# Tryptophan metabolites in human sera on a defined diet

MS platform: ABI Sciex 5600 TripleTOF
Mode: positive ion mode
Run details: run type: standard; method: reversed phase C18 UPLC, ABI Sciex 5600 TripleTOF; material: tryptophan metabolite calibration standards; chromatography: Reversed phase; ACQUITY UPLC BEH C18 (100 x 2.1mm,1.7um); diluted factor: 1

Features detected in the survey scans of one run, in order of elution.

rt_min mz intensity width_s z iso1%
18.55 125.105 1.8e2 14 - -
18.55 251.212 1.5e2 18 - -
18.55 91.061 1.5e2 16 - -
18.55 300.181 1.4e2 25 - -
18.55 455.378 1.3e2 14 - -
18.55 193.106 1.0e2 25 - -
18.55 109.093 1.0e2 14 - -
18.55 395.382 1.0e2 21 - -
18.55 57.056 1.0e2 85 - -
18.55 221.142 1.0e2 16 - -
18.55 269.169 9.8e1 14 - -
18.55 253.133 8.8e1 11 - -
18.55 81.057 8.8e1 23 - -
18.55 197.143 8.7e1 32 - -
18.55 56.015 8.3e1 53 - -
18.55 149.108 7.9e1 37 - -
18.55 79.027 7.7e1 37 - -
18.55 425.269 7.4e1 25 - -
18.55 117.080 7.0e1 41 - -
18.55 85.001 6.9e1 25 - -
18.55 125.975 6.4e1 44 - -
18.55 223.196 6.3e1 21 - -
18.55 111.090 6.2e1 48 - -
18.55 59.052 6.2e1 39 - -
18.55 251.192 6.1e1 23 - -
18.55 99.053 6.0e1 18 - -
18.55 114.066 5.8e1 18 - -
18.55 107.094 5.8e1 28 - -
18.55 66.038 5.5e1 41 - -
18.55 135.056 5.4e1 21 - -
18.55 95.057 5.4e1 32 - -
18.55 110.070 5.1e1 14 - -
18.55 144.116 5.1e1 21 - -
18.55 100.084 4.9e1 28 - -
18.55 143.095 4.5e1 16 - -
18.59 147.129 9.3e1 21 - -
18.59 127.087 4.5e1 21 - -
18.63 127.050 5.4e1 14 - -
18.63 60.084 3.2e1 21 - -
18.67 211.119 8.2e1 9 - -
